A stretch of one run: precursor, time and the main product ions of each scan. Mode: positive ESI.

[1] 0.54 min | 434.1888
129.0513:60 130.0694:58 157.0186:60 170.9972:62 173.0385:69 173.0891:138 177.0980:122 179.0499:71 182.0635:67 183.0441:75 189.0065:168 198.0732:77 201.0654:73 202.0286:60 203.0885:62 206.1201:71 216.1227:67 217.0572:67 255.1799:62 295.1352:69 298.9875:101 302.0893:116 311.0270:64 313.1933:62 315.1667:67 323.1611:125 392.1724:133 393.1895:71 394.1821:69 401.6685:82 415.1433:64 416.1651:64 432.0525:69 432.1528:62 432.1957:80 434.1888:999

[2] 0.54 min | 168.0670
84.9595:17 88.0515:15 89.0603:201 90.8893:14 96.0574:21 97.9915:18 102.9697:19 105.0531:19 107.0701:22 109.0735:31 110.0583:14 116.9662:11 124.0521:67 125.9845:13 133.0860:35 140.0347:14 147.0346:20 150.0599:35 150.9227:14 151.0330:25 151.0968:999 152.1077:22 153.0023:20

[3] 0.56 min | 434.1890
123.0438:33 128.0923:29 141.1004:41 159.0987:29 169.0980:91 170.9943:35 173.0744:28 176.1011:35 177.1304:35 183.1487:46 189.0114:37 201.0741:48 204.0843:31 234.1119:40 236.1103:31 243.0272:30 266.1232:30 272.1628:31 298.2116:34 299.1595:35 301.1703:31 306.1362:32 320.1413:43 324.1523:39 351.0688:31 369.1426:29 374.1611:39 377.0125:31 379.9590:40 380.1062:29 416.2091:39 417.1625:41 432.1443:38 432.1880:31 432.2434:46 434.1908:999

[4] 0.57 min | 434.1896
114.9581:24 127.0863:30 145.0534:25 150.0894:26 158.0550:26 168.0863:27 169.0948:136 183.1144:30 186.0901:27 193.0488:43 195.0795:33 197.0912:27 201.0689:55 203.0849:45 206.0627:28 207.9871:25 210.0745:28 215.1093:33 227.0828:25 233.0461:25 235.0480:49 245.0640:24 253.1233:27 257.1989:24 266.0947:50 281.1205:24 289.1649:35 300.0665:31 305.1452:29 309.2189:27 323.1607:51 350.2260:26 368.2406:42 374.1639:31 392.1806:60 434.1918:999

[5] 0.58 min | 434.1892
118.0825:24 127.1246:26 131.9931:24 139.1293:34 143.1178:25 150.0069:24 159.0293:25 165.0679:33 169.0994:129 170.1035:35 175.1187:28 181.1376:24 183.0536:31 183.0784:23 201.0707:119 215.1273:23 218.0988:35 222.1636:25 235.0573:28 239.1883:25 240.1713:36 244.0655:25 248.0142:29 305.0630:28 306.1187:41 306.1552:24 323.1583:55 348.1231:31 373.1635:40 374.1558:41 376.1774:27 392.1823:55 397.0977:26 416.1828:30 417.1637:63 434.1882:999

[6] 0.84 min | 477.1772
113.0620:34 128.0011:103 146.0166:48 174.0073:36 174.9973:27 198.0964:42 200.0588:46 210.0441:49 210.0788:35 218.0686:83 219.0735:27 220.0153:31 228.0598:67 230.0496:27 236.0814:88 240.0537:42 241.0395:27 242.0899:48 243.1301:40 254.0983:29 258.0689:158 259.0619:49 260.1632:61 261.1140:29 261.1441:41 274.8589:28 276.0764:493 292.0720:28 294.0875:136 323.1342:27 329.1026:55 347.1155:104 388.1230:27 459.1561:50 460.1643:38 477.1771:999

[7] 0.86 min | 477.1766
102.0536:26 108.0790:31 110.9683:27 112.0894:37 164.0283:70 174.0095:35 184.0950:31 200.0568:30 210.0398:49 218.0711:60 220.0522:28 220.1246:63 221.1219:44 236.0840:63 242.0931:34 243.1406:30 245.0421:32 255.0790:30 256.1522:44 258.0661:201 259.0709:43 269.0374:32 276.0766:428 277.0821:123 294.0849:210 302.9681:32 329.1003:34 347.1134:30 347.1426:33 370.0891:31 379.1468:30 383.0399:27 387.9272:32 421.2672:27 459.1542:57 477.1743:999

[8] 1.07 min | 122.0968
105.0703:999 122.0955:467

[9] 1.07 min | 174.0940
93.9696:137 113.0563:118 130.1019:98 140.0795:86 143.1505:169 149.9345:86 156.0076:90 156.1392:917 174.0917:999

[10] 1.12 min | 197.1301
99.0814:86 108.0513:77 111.0947:163 118.0920:94 124.0734:61 125.0574:66 134.0853:75 136.0372:58 136.0782:77 137.0598:69 150.0612:75 151.0653:72 168.9514:86 179.0891:80 180.9435:69 197.1274:999

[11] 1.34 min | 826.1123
144.0785:55 170.0622:102 188.0716:128 205.0939:107 206.1002:52 241.9415:52 247.9406:57 252.0862:83 277.1092:74 289.9512:95 291.9359:57 304.9984:59 319.0919:57 327.0346:62 349.9655:140 351.9600:57 371.1145:85 384.1274:81 390.0205:83 401.0662:62 441.0307:57 447.0344:66 461.0373:90 484.9352:66 539.9943:78 555.0947:83 563.1812:55 619.1071:69 622.0296:999 623.0392:126 623.1296:88 644.0047:74 663.1234:52 692.6259:55 784.1524:52 806.3101:66

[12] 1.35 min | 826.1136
132.0794:55 159.0885:60 188.0708:291 199.0048:51 205.0724:55 205.0978:154 209.0511:68 228.0825:71 238.0551:57 274.9222:49 293.9371:53 317.1684:57 326.9984:73 331.1622:51 332.9743:71 335.1221:48 413.9929:70 447.1473:57 477.9950:88 480.8392:48 486.5793:68 513.1432:57 522.2734:49 540.0001:110 558.0240:108 570.5688:55 593.0529:48 597.0779:49 619.1901:60 621.9650:64 622.0251:999 623.0298:232 629.6594:49 632.5331:48 637.2072:57 640.1797:57

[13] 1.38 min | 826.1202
88.0873:29 146.0610:96 170.0645:37 179.9876:28 188.0720:319 205.0978:182 206.0929:41 227.0850:37 239.0313:28 245.9450:40 269.9413:32 301.0576:41 309.9469:46 331.9499:52 338.9453:29 356.1534:29 375.8020:43 384.0815:31 393.9701:106 415.9711:36 431.0917:44 455.9772:32 456.5534:32 475.9979:59 476.1563:41 485.8491:35 523.1693:30 540.0125:58 541.0120:65 553.1091:29 621.5859:34 622.0268:999 622.9976:42 623.0303:65 693.1398:30 783.1169:49

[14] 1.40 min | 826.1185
159.9358:34 164.9593:26 188.0745:139 189.0688:79 189.8794:43 201.1099:29 205.0972:387 227.0838:31 245.9296:27 262.1052:29 270.9250:38 317.0700:43 360.0797:34 373.9553:30 382.1894:32 393.9813:77 436.0379:35 436.6931:35 453.1276:33 476.0161:35 490.0662:32 516.0759:29 523.2206:44 527.1783:30 539.9991:126 541.0213:33 566.8809:31 578.1522:32 607.0103:27 622.0257:999 623.0328:198 624.0304:41 643.0939:29 643.9584:31 698.7272:39 803.0732:36

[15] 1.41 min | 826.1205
146.0604:138 170.0615:27 185.9499:35 188.0723:179 189.0748:80 189.9609:31 204.9753:35 205.0980:235 206.0976:65 225.9241:27 248.9140:38 279.0667:33 289.9486:28 292.9151:35 316.9326:29 329.9588:26 331.9538:25 351.9638:38 393.9736:46 413.9774:22 435.0929:22 439.9877:23 480.2479:29 494.0071:26 540.0105:53 550.1019:24 558.0130:78 598.9283:24 601.1505:23 622.0292:999 622.1427:35 623.0345:147 623.9280:26 636.1151:27 637.5480:39 704.9446:31

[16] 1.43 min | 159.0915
95.9756:69 97.0675:65 114.0933:100 115.0527:90 116.9325:57 118.0879:135 124.9960:39 127.0373:51 129.0470:88 130.0659:123 131.0666:41 132.0259:59 132.0822:435 133.0837:39 135.9455:47 135.9639:47 140.0772:49 141.9634:51 142.0862:59 159.0901:999

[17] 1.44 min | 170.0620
84.0796:64 115.0542:178 117.9666:73 142.0615:178 152.0739:93 157.0456:108 170.0602:999

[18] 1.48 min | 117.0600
75.0240:999 108.9529:943

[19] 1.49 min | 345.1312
108.0577:81 125.0596:107 130.0828:90 134.0587:112 142.1184:95 143.0892:93 150.0576:87 151.1226:79 163.1496:107 164.0822:101 177.0421:81 187.8860:118 189.0867:107 190.0546:109 196.0589:81 200.1188:168 211.1106:109 213.9265:90 219.0972:79 220.1118:112 224.9512:70 227.0687:87 228.1285:73 231.0811:81 252.0804:126 259.1190:191 284.1123:123 289.2497:107 290.9431:73 313.0200:87 315.1915:79 327.1648:143 327.2012:90 329.2076:104 343.1646:196 345.1317:999

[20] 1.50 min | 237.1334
86.0615:29 87.0677:51 91.0556:48 97.9664:30 105.0712:31 107.0844:27 118.0685:45 118.8907:20 119.0726:149 119.8464:18 120.0823:141 121.0667:24 131.0865:21 132.0890:30 144.0808:21 145.0998:21 148.1170:25 149.0578:19 150.0691:27 152.0722:27 157.0921:35 158.0975:22 166.0842:22 172.1110:95 173.1138:15 174.0705:18 181.0945:25 190.1224:999 191.1280:124 192.1081:27 192.1303:27 194.1180:23 204.9789:21 207.0786:18 218.1294:28 237.1341:137

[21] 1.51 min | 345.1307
113.0080:75 118.0883:123 121.0749:64 140.0808:53 150.0575:64 151.0554:121 164.0696:66 164.1052:64 168.1034:60 183.0566:68 184.1194:97 188.0899:82 194.0620:73 195.0551:90 199.0726:66 200.1497:112 211.1357:86 230.0906:53 231.0636:77 243.1096:55 252.0890:73 259.1213:110 263.1013:55 273.0721:64 282.1121:55 291.9576:62 297.0767:53 299.1115:77 300.1290:60 302.1256:174 303.0885:112 327.1173:157 343.0801:68 343.1621:73 343.2160:97 345.1308:999

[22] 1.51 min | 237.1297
87.0683:34 91.0552:15 92.0567:17 103.0548:21 109.1049:20 117.0629:14 118.0650:35 119.0735:204 120.0792:81 131.0494:14 131.0849:48 132.0773:16 149.0585:26 155.0291:17 156.0795:42 157.0885:39 162.1046:13 164.0701:12 166.0871:40 167.0222:12 172.1146:71 179.0807:17 189.8892:22 190.0659:16 190.1233:999 191.1284:120 192.1280:27 206.1091:19 208.1303:16 213.0168:24 213.9228:12 214.0090:13 218.0844:23 218.1196:12 232.0130:13 237.1325:145

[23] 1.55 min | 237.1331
87.0688:35 91.0153:14 91.0533:22 103.0550:18 105.0692:23 107.0457:32 118.0656:50 119.0732:222 120.0813:52 129.0695:15 131.0879:26 132.0813:15 133.1006:11 149.0649:36 156.0766:11 157.0835:18 159.0194:12 165.1407:13 166.0903:27 171.8196:12 172.1112:128 173.0942:11 173.1147:11 175.1160:12 190.1232:999 191.0851:13 191.1262:129 192.0948:10 193.1262:16 200.0040:15 218.1197:22 219.1233:17

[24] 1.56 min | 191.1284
90.9479:430 98.0615:319 104.0476:361 119.0700:430 120.0822:458 128.0463:305 129.0885:319 132.0765:444 133.0659:361 136.0944:596 137.0582:305 148.0670:388 159.0321:485 162.0921:430 167.9826:999 168.0199:291 168.1459:388 171.0415:485 172.0451:472 172.1079:902 177.0686:596 191.1275:236

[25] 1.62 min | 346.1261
102.0558:117 122.0581:125 123.1187:133 126.0551:153 132.0460:347 138.0562:133 151.0593:202 153.0696:121 156.9031:161 162.0966:141 166.0905:125 195.0740:314 195.1213:181 200.1421:117 216.1224:121 217.0795:125 219.1355:133 220.0826:197 231.0896:137 232.1100:125 255.0826:113 259.1107:318 264.1458:193 274.1265:129 282.0299:141 284.1394:161 285.1034:161 285.1269:169 302.1193:161 305.0433:117 315.6848:125 327.1183:999 327.1985:197 328.1270:234 344.3033:125 346.1284:484

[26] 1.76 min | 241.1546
89.0598:999 90.0620:429 107.0731:84 112.0738:30 129.0922:37 131.1205:37 133.0877:717 134.0906:784 135.0942:57 137.1096:34 138.1262:27 151.0582:29 151.0958:37 152.0995:87 156.0445:34 159.1024:46 174.9924:44 177.1028:49 178.1159:421 180.0330:36 189.0394:31 193.0415:33 195.1260:31 195.9806:37 196.1222:39 197.0903:36 204.1111:37 214.0133:30 222.1454:43 223.1477:41 226.0943:24 235.1426:37 239.1513:199 241.1529:77

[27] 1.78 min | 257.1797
89.0598:209 133.0861:216 134.0889:15 151.0976:20 177.1127:67 195.1218:15 239.1495:999 240.1533:98 241.1550:15

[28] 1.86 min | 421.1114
88.0409:66 119.0716:68 121.0624:129 140.1459:51 147.0346:70 166.1269:51 169.0995:68 186.0243:66 200.1338:66 202.0046:62 211.0819:57 225.0814:53 227.0673:76 239.0907:98 239.1330:57 243.0976:53 249.1261:64 251.1042:64 253.0903:68 265.1093:121 278.0554:53 297.1252:55 303.0971:59 303.1400:57 307.1211:57 316.0634:64 323.1570:55 327.1294:76 391.7057:64 395.0114:62 399.1358:55 402.1330:66 404.0941:64 410.1995:53 419.1743:68 421.1094:999

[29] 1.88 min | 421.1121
101.0696:87 114.0566:80 131.0492:78 132.0901:68 146.0784:85 151.0358:172 153.0399:116 156.0799:80 162.0934:76 189.0780:68 189.1003:71 197.0631:71 198.0448:66 216.0977:66 221.0721:66 229.9229:68 233.0154:66 235.0658:76 240.0159:64 242.1202:64 264.1262:83 286.0904:68 288.1384:71 289.1199:73 290.1888:73 301.0678:71 313.1337:76 327.1336:73 334.9866:116 353.9793:66 371.2290:66 386.1737:73 391.0532:68 403.2275:68 419.2123:68 421.1124:999

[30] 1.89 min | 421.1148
103.0574:76 128.0555:74 129.1037:78 130.0500:76 136.0418:69 136.0626:107 173.1068:76 184.0956:104 186.1571:71 212.0347:85 215.1224:74 221.1113:76 223.1482:64 226.0834:62 228.1007:85 230.0717:69 232.0797:78 234.0890:85 239.0901:64 239.1375:74 247.0467:76 255.0600:71 261.0437:59 267.0150:62 285.1065:95 286.1285:78 303.1099:74 314.9942:62 316.0478:83 326.9154:64 331.2182:66 346.7941:76 362.9631:62 387.1470:69 419.1926:159 421.1121:999

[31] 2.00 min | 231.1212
84.0813:51 86.0943:56 100.0832:36 118.0852:62 137.0446:43 148.9446:55 166.1001:36 174.0226:60 184.0610:45 184.1151:49 186.1122:49 186.1537:62 187.1213:40 196.0900:68 197.1124:40 199.1007:83 207.0098:64 210.0463:34 212.1030:53 212.1256:36 214.0850:55 227.0539:38 231.1210:999

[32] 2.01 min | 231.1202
84.0799:95 86.0701:41 97.0290:46 104.1057:50 114.0570:68 118.0882:135 129.1018:64 131.0891:52 132.0692:73 136.0876:68 144.0794:52 144.0999:33 148.0904:77 151.0628:50 158.0997:35 160.0542:54 160.0810:37 162.0881:72 169.0769:33 170.0176:39 170.0630:42 172.0989:54 183.0442:39 184.1443:73 202.1000:50 213.1187:52 215.1394:56 216.1090:37 231.1203:999

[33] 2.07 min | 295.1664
89.9420:111 96.0828:111 116.0740:111 120.0890:145 132.0984:93 136.0758:999 138.0573:111 144.0598:118 147.0842:100 156.0737:97 161.0457:194 162.0980:104 178.0902:124 180.1035:169 181.0497:114 181.1361:97 189.0851:100 192.0495:218 195.1234:100 201.1421:114 207.0235:124 235.1152:145 236.1787:207 237.1615:211 241.9305:104 252.0642:121 257.0898:114 260.0954:107 261.1700:97 262.1559:249 276.1239:100 278.1440:162 280.9794:97 293.1220:176 293.1528:138 295.1633:563

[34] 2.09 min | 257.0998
86.1002:47 87.0450:42 113.0721:31 121.0744:55 123.8571:43 124.0785:42 125.0492:31 125.0751:43 134.0597:46 134.0957:32 139.0799:36 150.0334:35 154.0455:40 166.1274:31 177.0528:35 183.1094:32 183.8527:50 191.0619:50 198.0431:54 203.1293:43 204.0649:48 211.1137:75 212.0741:31 212.1125:35 215.0227:42 221.1565:32 225.0402:47 227.0853:35 229.0690:50 235.0551:43 238.1159:36 239.1492:91 240.1196:32 241.1058:51 244.1639:43 257.1008:999

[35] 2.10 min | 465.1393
78.0451:46 117.0488:41 136.0693:44 145.0519:78 150.0609:46 153.0532:40 157.0296:48 163.1175:43 165.0443:53 165.1208:40 169.1086:60 182.0751:56 183.1235:61 186.1172:54 190.0236:46 195.0612:44 197.0747:44 201.1267:46 220.0981:48 235.1101:40 248.0513:44 283.1762:76 284.1697:57 291.1450:41 302.1606:43 313.1778:60 316.2313:54 347.2139:44 357.1739:44 362.9950:40 385.1868:50 425.0287:43 448.1750:47 462.2304:101 463.2584:51 465.1394:999

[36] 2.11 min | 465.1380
116.0724:52 120.0796:71 137.0587:79 151.1240:150 155.0382:61 159.0614:49 163.0449:71 164.0755:61 168.9213:47 171.0853:57 191.0197:49 207.0860:57 216.0458:78 229.0859:54 245.0730:69 277.0696:64 283.1725:54 287.1519:49 288.1587:84 295.0637:51 304.1162:56 306.9492:57 308.1774:59 329.1178:62 330.0767:49 334.1109:49 339.6913:51 341.0534:49 365.0546:84 391.2254:49 419.1580:56 444.1372:54 446.2072:81 462.1864:89 463.1664:54 465.1390:999

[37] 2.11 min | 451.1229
120.0835:81 121.0592:43 138.0836:66 188.0451:47 217.0887:61 219.1370:46 223.0868:52 224.0625:43 227.0748:44 233.0413:46 233.0963:43 237.0978:44 255.0908:49 273.1606:47 287.1417:60 289.0986:49 307.0902:43 321.1366:69 330.1090:54 331.1773:69 333.0571:51 335.0069:52 338.1679:51 344.0651:46 363.1167:52 369.1369:44 371.1712:84 391.1601:61 433.1777:60 436.1477:49 445.2126:57 447.0845:83 448.2012:146 449.1478:204 449.2140:106 451.1221:999

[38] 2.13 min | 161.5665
101.9926:74 113.0356:79 119.0027:146 124.9905:93 126.0422:629 135.0502:179 137.0096:53 139.0513:999 140.0543:37 144.0536:79 145.0078:114 148.0569:434 150.0535:74

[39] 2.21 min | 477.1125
125.1240:93 152.0761:125 168.0744:90 174.1088:101 187.0716:96 205.0514:101 216.2593:167 217.1149:104 223.0666:266 226.1244:90 227.1025:128 241.0803:101 242.0808:98 247.0726:114 265.0718:390 266.0804:170 267.0755:106 283.0892:922 284.0895:114 290.0717:101 294.1239:128 301.0964:223 337.2256:96 344.1564:122 345.0427:101 347.0914:112 363.0446:999 365.0131:125 381.0524:470 382.0529:149 406.1168:114 423.1799:122 456.2213:106 474.1599:114 474.1923:114 477.1073:295

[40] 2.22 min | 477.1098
124.0103:90 131.0863:147 168.0708:85 205.0546:369 214.8614:85 222.0346:90 223.0631:132 243.1025:90 247.0587:224 248.0773:202 257.1083:105 265.0780:478 281.0695:142 283.0860:969 284.0880:219 288.0975:85 289.0587:87 301.0958:324 312.1341:82 345.1595:90 363.0447:999 363.7761:122 381.0546:451 382.0515:164 384.1941:100 417.1073:102 422.2501:100 449.0811:85 456.2374:87 460.1817:140 462.1833:92 466.1576:95 474.2633:97 475.1556:115 475.2512:85 477.1059:620

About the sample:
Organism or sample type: Homo sapiens
Acquired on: maXis impact HD
Material: stool (fecal swab)
Method: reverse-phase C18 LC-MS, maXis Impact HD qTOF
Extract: 90% ethanol-water
Dataset: American Gut Phase 1 - Metabolomics
Accession: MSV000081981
